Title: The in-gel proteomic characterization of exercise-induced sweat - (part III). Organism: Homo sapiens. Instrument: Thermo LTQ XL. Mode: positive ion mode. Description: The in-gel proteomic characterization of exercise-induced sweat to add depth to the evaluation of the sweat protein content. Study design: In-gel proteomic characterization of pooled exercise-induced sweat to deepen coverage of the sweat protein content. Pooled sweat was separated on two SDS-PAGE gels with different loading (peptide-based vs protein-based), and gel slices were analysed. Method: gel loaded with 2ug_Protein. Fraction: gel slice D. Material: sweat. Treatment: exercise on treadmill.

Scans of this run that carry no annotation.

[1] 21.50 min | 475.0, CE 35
m/z (Th) | 263.9 | 266.0 | 295.8 | 296.9 | 297.9 | 429.9 | 456.9 | 457.9
Relative intensity | 44 | 175 | 183 | 48 | 92 | 81 | 234 | 1000

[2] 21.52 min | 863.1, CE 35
m/z (Th) | 748.9 | 782.4 | 798.4 | 799.5 | 819.4 | 822.2 | 844.0 | 844.7 | 845.4 | 846.3
Relative intensity | 437 | 332 | 179 | 1000 | 246 | 164 | 250 | 447 | 443 | 829

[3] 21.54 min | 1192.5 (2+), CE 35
m/z (Th) | 718.4 | 881.4 | 1083.5 | 1139.5 | 1174.9 | 1283.7 | 1284.6 | 1446.6 | 1533.8 | 1879.7
Relative intensity | 423 | 284 | 307 | 438 | 1000 | 995 | 413 | 329 | 334 | 299

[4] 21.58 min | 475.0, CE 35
m/z (Th) | 263.9 | 265.9 | 295.9 | 296.9 | 297.9 | 338.8 | 429.8 | 456.4 | 457.2 | 457.9
Relative intensity | 54 | 213 | 207 | 65 | 114 | 51 | 102 | 60 | 326 | 1000

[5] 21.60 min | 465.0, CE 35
m/z (Th) | 445.1 | 447.1 | 448.0
Relative intensity | 1000 | 317 | 77

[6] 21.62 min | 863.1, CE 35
m/z (Th) | 443.3 | 613.0 | 749.0 | 782.4 | 799.4 | 810.2 | 819.6 | 844.5 | 845.3 | 846.3
Relative intensity | 205 | 130 | 508 | 161 | 1000 | 137 | 172 | 269 | 671 | 693

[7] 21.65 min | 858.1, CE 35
m/z (Th) | 647.2 | 689.4 | 707.3 | 708.1 | 725.3 | 730.4 | 837.1 | 839.5 | 840.6 | 841.6
Relative intensity | 1000 | 165 | 528 | 172 | 465 | 654 | 209 | 329 | 434 | 149

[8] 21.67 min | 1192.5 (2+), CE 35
m/z (Th) | 718.5 | 1083.4 | 1126.7 | 1139.5 | 1174.8 | 1226.6 | 1283.6 | 1284.5 | 1878.9 | 1879.7
Relative intensity | 414 | 323 | 201 | 286 | 1000 | 214 | 781 | 307 | 277 | 214

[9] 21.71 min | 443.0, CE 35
m/z (Th) | 156.0 | 200.0 | 232.0 | 234.0 | 265.1 | 266.1 | 323.0 | 334.0 | 336.1 | 426.0
Relative intensity | 58 | 389 | 105 | 41 | 331 | 1000 | 175 | 48 | 155 | 668

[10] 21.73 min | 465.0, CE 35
m/z (Th) | 445.0 | 447.0 | 448.0
Relative intensity | 1000 | 341 | 86

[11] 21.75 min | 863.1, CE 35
m/z (Th) | 644.1 | 651.4 | 748.8 | 799.3 | 801.0 | 803.1 | 826.6 | 844.6 | 845.7 | 846.5
Relative intensity | 182 | 202 | 624 | 1000 | 133 | 225 | 182 | 471 | 277 | 583

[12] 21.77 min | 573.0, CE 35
m/z (Th) | 383.0 | 459.0
Relative intensity | 267 | 1000

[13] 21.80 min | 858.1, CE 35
m/z (Th) | 647.2 | 707.2 | 708.3 | 725.3 | 726.3 | 730.4 | 793.6 | 839.5 | 840.6 | 841.5
Relative intensity | 695 | 799 | 270 | 1000 | 281 | 674 | 304 | 953 | 970 | 542

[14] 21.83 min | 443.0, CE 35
m/z (Th) | 156.0 | 200.0 | 232.1 | 265.1 | 266.0 | 323.0 | 334.1 | 336.1 | 425.3 | 426.0
Relative intensity | 57 | 370 | 100 | 354 | 1000 | 167 | 48 | 132 | 128 | 574

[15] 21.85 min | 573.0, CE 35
m/z (Th) | 383.1 | 459.0
Relative intensity | 276 | 1000

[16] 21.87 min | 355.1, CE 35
m/z (Th) | 267.0 | 284.9 | 339.0
Relative intensity | 1000 | 138 | 41

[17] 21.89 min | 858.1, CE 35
m/z (Th) | 647.3 | 707.2 | 708.3 | 725.2 | 730.5 | 793.5 | 822.4 | 839.6 | 840.6 | 841.5
Relative intensity | 922 | 676 | 255 | 1000 | 670 | 208 | 325 | 785 | 461 | 321

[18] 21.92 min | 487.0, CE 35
m/z (Th) | 467.0 | 468.0 | 469.0 | 470.0
Relative intensity | 1000 | 123 | 239 | 159

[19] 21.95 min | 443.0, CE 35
m/z (Th) | 156.0 | 200.0 | 232.0 | 265.1 | 266.1 | 323.0 | 336.0 | 425.3 | 426.1
Relative intensity | 60 | 345 | 105 | 347 | 1000 | 165 | 136 | 120 | 523

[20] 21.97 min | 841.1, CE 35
m/z (Th) | 560.2 | 645.2 | 673.3 | 691.3 | 709.3 | 727.1 | 822.5 | 823.4 | 824.5 | 828.4
Relative intensity | 141 | 159 | 292 | 1000 | 809 | 134 | 285 | 455 | 296 | 157

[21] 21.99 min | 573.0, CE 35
m/z (Th) | 383.0 | 459.0
Relative intensity | 271 | 1000

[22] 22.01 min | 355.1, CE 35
m/z (Th) | 267.0 | 285.0
Relative intensity | 1000 | 120

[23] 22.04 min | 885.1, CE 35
m/z (Th) | 464.0 | 465.0 | 513.4 | 593.4 | 738.3 | 821.4 | 841.4 | 864.8 | 866.4 | 867.3
Relative intensity | 234 | 155 | 1000 | 223 | 156 | 191 | 229 | 286 | 560 | 513

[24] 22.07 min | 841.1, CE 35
m/z (Th) | 495.0 | 596.1 | 645.3 | 673.1 | 691.3 | 709.4 | 777.4 | 822.4 | 823.3 | 824.3
Relative intensity | 178 | 170 | 153 | 293 | 1000 | 695 | 243 | 201 | 329 | 273

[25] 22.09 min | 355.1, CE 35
m/z (Th) | 267.0 | 285.0 | 339.1
Relative intensity | 1000 | 123 | 45

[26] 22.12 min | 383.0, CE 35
m/z (Th) | 250.1 | 262.9 | 330.9 | 338.9 | 349.0 | 364.9
Relative intensity | 49 | 47 | 353 | 1000 | 69 | 160

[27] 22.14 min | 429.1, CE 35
m/z (Th) | 318.9 | 341.0 | 358.6 | 411.0
Relative intensity | 59 | 1000 | 116 | 70

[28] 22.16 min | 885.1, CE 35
m/z (Th) | 465.1 | 513.5 | 557.2 | 593.4 | 849.3 | 857.4 | 864.9 | 866.8 | 867.5 | 868.3
Relative intensity | 329 | 1000 | 178 | 419 | 277 | 164 | 268 | 705 | 771 | 198

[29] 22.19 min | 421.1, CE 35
m/z (Th) | 210.0 | 403.2 | 404.0
Relative intensity | 1000 | 132 | 291

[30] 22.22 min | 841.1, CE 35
m/z (Th) | 495.3 | 578.1 | 656.4 | 673.3 | 691.3 | 709.4 | 777.3 | 822.8 | 823.7 | 824.3
Relative intensity | 230 | 270 | 403 | 287 | 1000 | 848 | 216 | 200 | 413 | 274

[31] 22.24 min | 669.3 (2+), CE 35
m/z (Th) | 470.2 | 554.7 | 563.3 | 569.4 | 640.4 | 826.5 | 851.5 | 868.6 | 940.6 | 1125.5
Relative intensity | 1000 | 404 | 321 | 276 | 309 | 475 | 401 | 258 | 493 | 842

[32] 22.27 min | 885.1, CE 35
m/z (Th) | 465.0 | 513.5 | 593.7 | 770.5 | 783.4 | 831.4 | 864.9 | 866.0 | 866.7 | 867.6
Relative intensity | 681 | 1000 | 393 | 307 | 267 | 293 | 519 | 440 | 580 | 545

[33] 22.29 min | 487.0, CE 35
m/z (Th) | 258.2 | 340.1 | 450.1 | 467.0 | 468.0 | 469.0 | 470.0
Relative intensity | 54 | 42 | 57 | 1000 | 129 | 218 | 178

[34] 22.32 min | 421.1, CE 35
m/z (Th) | 210.0 | 403.2 | 404.1
Relative intensity | 1000 | 121 | 294

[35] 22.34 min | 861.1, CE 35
m/z (Th) | 716.5 | 734.5 | 749.1 | 782.5 | 798.8 | 799.5 | 826.8 | 844.7 | 845.8 | 846.6
Relative intensity | 239 | 398 | 198 | 250 | 333 | 854 | 187 | 1000 | 892 | 333

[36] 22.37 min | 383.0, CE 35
m/z (Th) | 250.0 | 331.0 | 338.9 | 349.1 | 365.0
Relative intensity | 50 | 354 | 1000 | 50 | 184

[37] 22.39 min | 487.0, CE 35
m/z (Th) | 258.1 | 276.1 | 467.1 | 468.1 | 469.1 | 470.0
Relative intensity | 42 | 42 | 1000 | 132 | 259 | 157

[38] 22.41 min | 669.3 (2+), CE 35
m/z (Th) | 470.3 | 554.8 | 563.4 | 650.7 | 651.6 | 652.2 | 826.5 | 868.4 | 940.4 | 1125.7
Relative intensity | 1000 | 530 | 315 | 388 | 431 | 328 | 431 | 314 | 546 | 598

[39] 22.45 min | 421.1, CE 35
m/z (Th) | 210.0 | 403.1 | 404.0
Relative intensity | 1000 | 101 | 322

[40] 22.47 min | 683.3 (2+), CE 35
m/z (Th) | 417.2 | 546.3 | 617.4 | 665.7 | 730.4 | 749.3 | 820.5 | 858.5 | 949.6 | 1150.6
Relative intensity | 415 | 1000 | 932 | 633 | 517 | 448 | 476 | 383 | 414 | 537

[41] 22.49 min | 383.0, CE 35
m/z (Th) | 250.1 | 262.9 | 331.1 | 339.0 | 348.9 | 364.9
Relative intensity | 53 | 47 | 375 | 1000 | 51 | 171

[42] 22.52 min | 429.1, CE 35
m/z (Th) | 318.9 | 341.0 | 358.7 | 411.1
Relative intensity | 59 | 1000 | 107 | 106

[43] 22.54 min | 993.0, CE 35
m/z (Th) | 508.0 | 572.8 | 701.5 | 933.4 | 948.7 | 957.7 | 965.3 | 974.4 | 975.1 | 976.1
Relative intensity | 317 | 325 | 296 | 290 | 481 | 356 | 257 | 617 | 1000 | 408

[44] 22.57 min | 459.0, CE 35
m/z (Th) | 250.1 | 331.0 | 339.0 | 352.0 | 383.0 | 441.3 | 442.1
Relative intensity | 59 | 78 | 372 | 128 | 1000 | 106 | 291

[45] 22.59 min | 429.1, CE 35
m/z (Th) | 318.9 | 341.0 | 358.7 | 410.3 | 411.1
Relative intensity | 56 | 1000 | 86 | 49 | 79

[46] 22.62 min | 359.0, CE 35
m/z (Th) | 175.0 | 268.0 | 269.1 | 270.1 | 271.0 | 327.0 | 340.4 | 341.1 | 342.2 | 349.2
Relative intensity | 60 | 95 | 176 | 264 | 158 | 113 | 175 | 1000 | 75 | 58

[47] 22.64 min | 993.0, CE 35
m/z (Th) | 598.4 | 701.5 | 732.7 | 783.4 | 915.6 | 928.7 | 948.5 | 974.6 | 975.3 | 976.2
Relative intensity | 184 | 237 | 194 | 209 | 201 | 240 | 257 | 814 | 1000 | 310

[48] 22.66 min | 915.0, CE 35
m/z (Th) | 459.0 | 495.1 | 818.6 | 868.9 | 878.8 | 880.0 | 884.5 | 886.9 | 896.6 | 897.7
Relative intensity | 691 | 688 | 263 | 221 | 473 | 211 | 332 | 278 | 780 | 1000

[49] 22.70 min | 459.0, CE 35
m/z (Th) | 331.0 | 339.0 | 352.1 | 382.9 | 441.3 | 442.1
Relative intensity | 78 | 379 | 117 | 1000 | 121 | 245

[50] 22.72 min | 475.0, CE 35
m/z (Th) | 263.9 | 265.9 | 295.9 | 296.9 | 298.0 | 429.8 | 438.9 | 456.2 | 457.1 | 458.0
Relative intensity | 50 | 177 | 203 | 53 | 106 | 124 | 51 | 48 | 303 | 1000

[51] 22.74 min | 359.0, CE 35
m/z (Th) | 268.1 | 269.0 | 270.0 | 271.1 | 326.9 | 341.0 | 342.1
Relative intensity | 63 | 102 | 168 | 70 | 59 | 1000 | 84

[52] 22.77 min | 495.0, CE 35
m/z (Th) | 383.0 | 459.1 | 477.0
Relative intensity | 65 | 1000 | 52

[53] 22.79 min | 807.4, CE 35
m/z (Th) | 322.2 | 437.2 | 597.3 | 606.0 | 693.2 | 742.6 | 747.2 | 788.4 | 789.4 | 790.5
Relative intensity | 1000 | 359 | 65 | 67 | 69 | 99 | 74 | 148 | 438 | 317

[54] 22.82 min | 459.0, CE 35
m/z (Th) | 250.0 | 331.1 | 339.0 | 352.1 | 365.1 | 382.5 | 383.1 | 441.3 | 442.0
Relative intensity | 81 | 78 | 481 | 160 | 51 | 182 | 1000 | 107 | 323

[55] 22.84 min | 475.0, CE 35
m/z (Th) | 263.9 | 265.9 | 295.9 | 297.0 | 298.0 | 429.9 | 438.9 | 456.9 | 458.0
Relative intensity | 41 | 181 | 191 | 55 | 101 | 93 | 48 | 264 | 1000

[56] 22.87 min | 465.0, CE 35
m/z (Th) | 445.1 | 447.1 | 448.2
Relative intensity | 1000 | 246 | 68

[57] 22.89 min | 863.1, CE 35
m/z (Th) | 587.5 | 716.7 | 731.3 | 734.5 | 749.0 | 782.6 | 799.5 | 844.6 | 845.5 | 846.5
Relative intensity | 125 | 181 | 117 | 200 | 167 | 196 | 758 | 1000 | 193 | 397

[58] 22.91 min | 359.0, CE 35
m/z (Th) | 268.1 | 269.1 | 270.0 | 271.1 | 324.4 | 327.1 | 341.0 | 342.1 | 342.9
Relative intensity | 72 | 154 | 162 | 88 | 50 | 96 | 1000 | 63 | 41

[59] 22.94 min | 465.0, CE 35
m/z (Th) | 445.1 | 446.9 | 448.0
Relative intensity | 1000 | 270 | 71

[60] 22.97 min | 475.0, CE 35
m/z (Th) | 264.0 | 266.0 | 295.9 | 297.0 | 298.0 | 429.9 | 438.9 | 456.9 | 458.0
Relative intensity | 49 | 198 | 198 | 43 | 99 | 102 | 54 | 260 | 1000
